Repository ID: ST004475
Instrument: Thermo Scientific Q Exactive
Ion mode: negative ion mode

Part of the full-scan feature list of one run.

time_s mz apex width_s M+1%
64 159.939 2.0e5 19 -
64 142.925 5.9e4 7 -
64 182.922 3.5e4 3 -
66 141.071 2.2e5 5 -
66 143.915 9.7e4 6 -
66 243.010 4.4e4 6 -
67 91.022 3.3e5 3 -
67 161.936 6.4e4 7 -
68 671.107 2.1e5 5 -
68 433.140 1.5e5 6 -
68 672.150 1.2e5 6 47
68 735.119 1.1e5 5 -
68 799.131 5.4e4 3 -
68 321.155 4.8e4 6 -
69 607.094 3.0e5 5 17
69 598.130 1.8e5 5 39
69 393.278 1.6e5 5 -
69 524.111 1.4e5 4 47
69 557.097 7.7e4 2 -
69 423.074 7.2e4 3 -
69 420.297 7.2e4 4 -
69 600.110 7.0e4 4 -
69 685.123 6.6e4 3 -
69 225.062 3.3e5 17 -
69 461.348 2.2e5 6 -
69 150.009 1.8e5 6 -
69 621.110 1.1e5 3 -
69 526.090 9.3e4 4 -
69 245.139 5.8e4 6 -
70 429.195 3.0e5 6 -
70 250.145 2.8e5 6 -
70 521.082 2.5e5 6 39
70 543.082 2.0e5 4 -
70 695.563 1.8e5 5 44
70 438.244 1.8e5 6 -
70 415.306 1.7e5 6 35
70 507.030 1.5e5 6 -
70 427.287 1.5e5 5 -
70 479.069 1.5e5 4 -
70 602.088 1.2e5 4 -
70 507.085 1.1e5 5 -
70 581.049 1.0e5 6 -
70 410.222 1.0e5 4 -
70 746.168 8.5e4 5 -
70 467.243 7.6e4 5 -
70 571.112 7.3e4 3 -
70 451.151 7.0e4 6 -
70 676.108 6.9e4 3 -
70 445.084 6.1e4 2 -
70 351.166 5.5e4 2 -
70 91.957 4.8e4 2 -
70 392.265 3.5e5 6 16
70 389.043 3.5e5 3 -
70 474.221 3.2e5 6 -
70 433.066 3.1e5 6 25
70 293.179 2.4e5 5 -
70 309.174 1.9e5 5 -
70 74.990 1.8e5 5 -
70 528.070 1.6e5 4 -
70 279.163 1.5e5 5 -
70 387.097 1.4e5 6 -
70 167.020 1.3e5 14 -
70 403.307 1.3e5 7 -
70 431.032 1.3e5 5 -
70 389.077 1.3e5 5 -
70 493.085 1.2e5 3 -
70 238.941 1.1e5 6 -
70 413.291 9.6e4 7 -
70 655.421 9.6e4 9 -
70 452.072 9.1e4 3 -
70 415.287 8.8e4 5 -
70 672.136 8.7e4 6 -
70 639.501 8.5e4 4 -
70 353.200 8.4e4 3 -
70 669.163 8.1e4 3 -
70 451.306 7.4e4 3 -
70 282.995 6.8e4 5 -
70 450.093 6.7e4 4 -
71 389.536 3.3e5 6 22
71 466.302 2.0e5 5 -
71 249.150 1.5e5 6 -
71 404.150 9.4e4 5 -
71 413.272 9.1e4 5 -
71 461.312 8.9e4 2 -
71 92.022 7.3e4 3 -
71 389.048 2.1e5 5 -
71 205.160 1.6e5 7 -
71 319.231 1.2e5 4 -
71 436.291 1.1e5 2 -
71 300.030 9.0e4 3 -
72 311.296 3.6e5 4 -
72 445.200 2.0e5 5 -
72 357.014 1.9e5 5 -
72 305.049 1.7e5 6 -
72 375.025 1.5e5 5 -
72 454.051 1.4e5 3 -
72 432.221 1.2e5 3 -
72 361.044 7.0e4 4 -
73 361.187 2.8e5 9 -
73 343.170 2.7e5 7 31
73 273.127 2.1e5 3 -
73 243.069 2.0e5 4 -
73 433.012 1.8e5 5 -
73 221.155 1.8e5 9 -
73 315.058 1.7e5 5 -
73 309.280 1.6e5 3 -
73 433.049 1.4e5 3 -
73 395.244 1.1e5 7 -
73 300.026 3.5e5 6 -
73 301.006 2.2e5 3 -
73 358.993 1.8e5 2 -
73 496.045 1.7e5 5 -
73 377.004 1.7e5 2 -
73 405.286 1.5e5 3 -
73 495.067 9.7e4 3 -
73 218.980 9.1e4 3 -
73 321.044 8.8e4 4 -
74 253.217 3.1e5 3 -
74 220.073 3.1e5 9 -
74 356.190 2.9e5 3 39
74 227.202 2.9e5 3 -
74 315.254 2.8e5 3 -
74 241.039 2.6e5 5 -
74 241.217 2.2e5 2 -
74 339.290 1.8e5 3 -
74 305.160 1.6e5 9 -
74 363.202 1.2e5 7 -
74 226.007 8.5e4 6 -
74 313.238 3.4e5 3 -
74 299.202 3.0e5 4 -
74 578.346 2.5e5 3 -
74 304.159 2.3e5 2 -
74 347.171 1.8e5 8 -
74 286.185 1.8e5 3 -
74 480.309 1.5e5 3 -
74 311.223 1.5e5 3 -
74 207.139 1.4e5 9 -
74 180.033 1.4e5 10 -
74 365.182 1.3e5 6 -
74 287.150 1.3e5 8 -
74 580.362 1.3e5 3 -
74 405.213 1.2e5 6 -
74 407.229 1.0e5 6 -
74 236.105 9.3e4 9 -
74 227.165 9.1e4 6 -
74 225.113 8.6e4 3 -
75 289.129 3.1e5 9 -
75 317.160 3.1e5 9 -
75 195.139 3.0e5 7 -
75 257.139 2.6e5 7 -
75 191.092 2.5e5 10 -
75 216.033 2.4e5 9 -
75 276.127 2.4e5 5 -
75 275.150 2.2e5 8 -
75 331.176 2.2e5 6 -
75 272.169 2.1e5 3 -
75 285.207 1.8e5 7 -
75 315.145 1.7e5 7 -
75 309.171 1.7e5 7 -
75 315.181 1.7e5 6 -
75 271.119 1.7e5 9 -
75 239.129 1.6e5 9 -
75 240.106 1.6e5 6 -
75 257.176 1.4e5 4 -
75 137.991 1.4e5 9 -
75 329.161 1.3e5 6 -
75 307.140 1.2e5 6 -
75 345.155 1.1e5 6 -
75 170.082 9.7e4 8 -
75 409.208 9.6e4 3 -
75 153.092 9.4e4 8 -
75 331.140 9.1e4 3 -
75 319.140 8.7e4 7 -
75 206.057 8.6e4 3 -
75 211.097 7.6e4 8 -
75 333.155 2.9e5 6 -
75 201.113 2.8e5 10 -
75 269.139 2.6e5 8 -
75 335.171 2.2e5 8 -
75 349.187 2.2e5 7 -
75 303.145 2.0e5 8 -
75 229.108 1.9e5 7 -
75 391.197 1.7e5 5 -
75 215.129 1.5e5 9 -
75 231.124 1.5e5 7 -
75 261.134 1.5e5 7 -
75 241.144 1.4e5 8 -
75 285.134 1.3e5 8 -
75 375.202 1.3e5 7 -
75 243.160 1.2e5 7 -
75 351.166 1.2e5 7 -
75 389.218 1.2e5 5 -
75 146.054 9.8e4 8 -
75 216.106 9.8e4 8 -
75 359.208 9.3e4 4 -
75 271.191 8.5e4 5 -
75 156.067 8.4e4 11 -
75 263.113 7.8e4 9 -
76 235.974 3.5e5 13 -
76 161.082 3.3e5 9 -
76 275.114 2.6e5 7 -
76 133.051 2.5e5 8 -
76 157.871 2.5e5 8 -
76 247.119 1.7e5 8 -
76 241.108 1.7e5 10 -
76 253.144 1.6e5 11 -
76 235.119 1.5e5 8 -
76 143.035 1.5e5 10 -
76 257.103 1.5e5 8 -
76 229.144 1.3e5 11 -
76 117.929 1.3e5 20 -
76 256.996 1.0e5 8 -
76 163.040 1.0e5 13 -
76 216.088 1.0e5 6 -
76 283.191 9.9e4 7 -
76 373.187 9.3e4 10 -
76 249.134 9.2e4 7 -
76 449.239 8.9e4 2 -
76 127.015 8.6e4 13 -
76 321.155 7.9e4 5 -
76 329.190 7.6e4 5 -
77 203.092 3.6e5 8 -
77 219.087 2.7e5 9 -
77 236.971 2.4e5 11 -
77 171.958 2.1e5 6 -
77 130.051 1.8e5 12 -
77 246.008 1.6e5 9 -
77 454.188 1.5e5 8 -
77 182.922 1.0e5 5 -
77 219.124 9.3e4 6 -
77 203.056 9.2e4 9 -
77 199.061 8.8e4 6 -
77 463.012 8.7e4 6 -
77 273.098 8.6e4 4 -
77 160.061 7.5e4 6 -
77 205.108 7.1e4 7 -
77 203.023 3.2e5 14 -
77 116.035 2.6e5 11 -
77 187.061 2.5e5 10 -
77 180.923 2.4e5 6 -
77 84.028 2.4e5 14 -
77 283.028 2.1e5 9 -
77 239.033 2.1e5 7 -
77 189.077 1.8e5 9 -
77 220.996 1.8e5 12 -
77 387.026 1.6e5 8 -
77 127.997 1.6e5 14 -
77 114.936 1.6e5 3 -
77 412.192 1.3e5 5 -
77 77.015 1.1e5 13 -
77 112.015 1.0e5 16 -
77 227.092 1.0e5 7 -
77 126.936 9.9e4 8 -
77 435.269 8.4e4 3 -
77 153.031 7.5e4 13 -
77 202.072 7.3e4 6 -
77 313.946 7.2e4 9 -
77 75.029 6.5e4 12 -
78 153.981 2.9e5 7 -
78 249.027 2.8e5 9 -
78 99.009 2.7e5 12 -
78 147.066 2.5e5 9 -
78 156.963 1.9e5 8 -
78 176.817 1.6e5 5 -
78 456.182 1.6e5 6 -
78 146.046 1.5e5 8 -
78 94.972 1.3e5 15 -
78 173.956 9.4e4 4 -
78 103.957 9.1e4 6 -
78 180.878 9.0e4 4 -
78 179.919 8.9e4 3 -
78 368.977 8.0e4 5 -
78 127.051 7.4e4 14 -
78 178.815 2.0e5 5 -
78 149.945 1.9e5 6 -
78 158.082 1.8e5 11 -
78 178.880 1.7e5 6 -
78 213.113 1.2e5 9 -
78 82.954 1.2e5 7 -
78 166.014 1.1e5 12 -
78 224.023 1.1e5 10 -
78 172.098 9.9e4 10 -
78 128.933 7.1e4 6 -
78 203.032 5.7e4 8 -
79 169.849 1.6e5 4 -
79 381.009 1.6e5 9 -
79 167.851 1.4e5 3 -
79 92.034 1.3e5 12 -
79 158.989 1.2e5 13 -
79 116.935 1.2e5 10 -
79 135.051 1.0e5 17 -
79 186.077 9.8e4 8 -
79 78.959 9.1e4 9 -
79 215.010 8.7e4 11 -
79 108.022 8.1e4 14 -
79 186.085 6.8e4 5 -
79 111.009 6.7e4 12 -
79 102.020 6.1e4 7 -
79 245.139 5.5e4 6 -
79 143.991 2.6e5 8 -
79 159.869 2.1e5 8 -
79 200.986 1.8e5 9 -
79 202.029 1.5e5 13 -
79 250.019 1.5e5 9 -
79 345.015 1.5e5 8 -
79 90.028 1.3e5 10 -
79 286.974 9.0e4 6 -
79 166.051 8.8e4 14 -
79 185.045 7.6e4 5 -
79 125.024 7.4e4 9 -
79 140.072 6.2e4 13 -
79 232.975 6.0e4 5 -
79 225.113 6.0e4 5 -
79 122.061 5.7e4 5 -
79 157.994 5.5e4 7 -
79 197.118 5.3e4 6 -
80 130.061 1.1e5 17 -
80 196.073 5.9e4 7 -
80 181.087 4.9e4 7 -
81 255.010 1.4e5 10 -
81 115.004 1.4e5 11 -
81 205.072 1.2e5 11 -
81 118.030 9.1e4 12 -
81 142.917 7.1e4 3 -
81 139.015 6.6e4 7 -
81 152.047 6.0e4 5 -
81 165.056 5.5e4 5 -
81 202.026 2.9e5 13 -
81 114.936 2.2e5 9 -
81 172.040 1.3e5 21 -
81 161.045 1.3e5 17 -
81 83.001 1.1e5 15 -
81 182.009 9.3e4 9 -
81 83.050 9.0e4 9 -
81 76.012 8.7e4 13 -
81 219.972 6.5e4 4 -
81 239.013 5.7e4 7 -
81 154.051 5.4e4 5 -
82 393.278 8.5e4 5 -
82 90.019 6.8e4 20 -
83 183.005 1.5e5 11 -
83 121.944 1.2e5 9 -
83 190.859 8.3e4 2 -
84 138.860 1.4e5 10 -
84 125.036 8.7e4 19 -
84 145.864 7.1e4 3 -
84 102.028 6.6e4 4 -
84 191.859 3.0e5 4 -
84 143.868 1.9e5 4 -
84 191.857 1.6e5 4 -
84 268.801 1.2e5 11 -
84 221.852 9.6e4 8 -
84 266.804 8.6e4 9 -
84 187.861 6.1e4 3 -
85 156.866 2.8e5 7 -
85 173.842 1.8e5 4 -
85 151.874 1.8e5 6 -
85 171.831 1.8e5 10 -
85 173.829 1.8e5 10 -
85 138.890 1.3e5 6 -
85 145.865 1.0e5 4 -
85 270.798 8.4e4 12 -
85 158.863 5.3e4 5 -
85 126.905 2.7e5 6 -
85 136.862 2.3e5 11 -
85 199.714 1.3e5 7 -
85 199.895 1.3e5 5 -
85 175.839 1.3e5 5 -
85 219.855 9.6e4 8 -
85 170.848 8.7e4 3 -
85 157.864 7.7e4 4 -
85 162.906 5.7e4 9 -
85 127.874 3.8e4 24 -
86 186.925 3.4e5 5 -
86 179.955 1.3e5 4 -
86 181.953 6.5e4 4 -
86 99.047 3.9e4 4 -
86 158.847 3.5e5 9 -
86 166.833 1.3e5 10 -
86 96.960 1.1e5 18 -
86 195.900 1.0e5 7 -
86 180.859 7.8e4 9 -
86 319.056 6.7e4 8 -
86 162.772 5.9e4 14 -
86 178.859 5.4e4 12 -
86 331.919 4.9e4 16 -
86 319.140 4.5e4 5 -
87 541.073 1.7e5 7 -
87 214.988 1.5e5 10 -
87 152.884 1.3e5 16 -
87 227.023 1.2e5 9 -
87 194.956 1.2e5 18 -
87 210.842 8.7e4 12 -
87 208.934 8.3e4 15 -
87 192.049 8.3e4 4 -
87 333.091 8.2e4 8 -
87 427.169 7.3e4 9 -
87 97.965 7.2e4 6 -
87 276.978 7.1e4 10 -
87 170.829 6.9e4 8 -
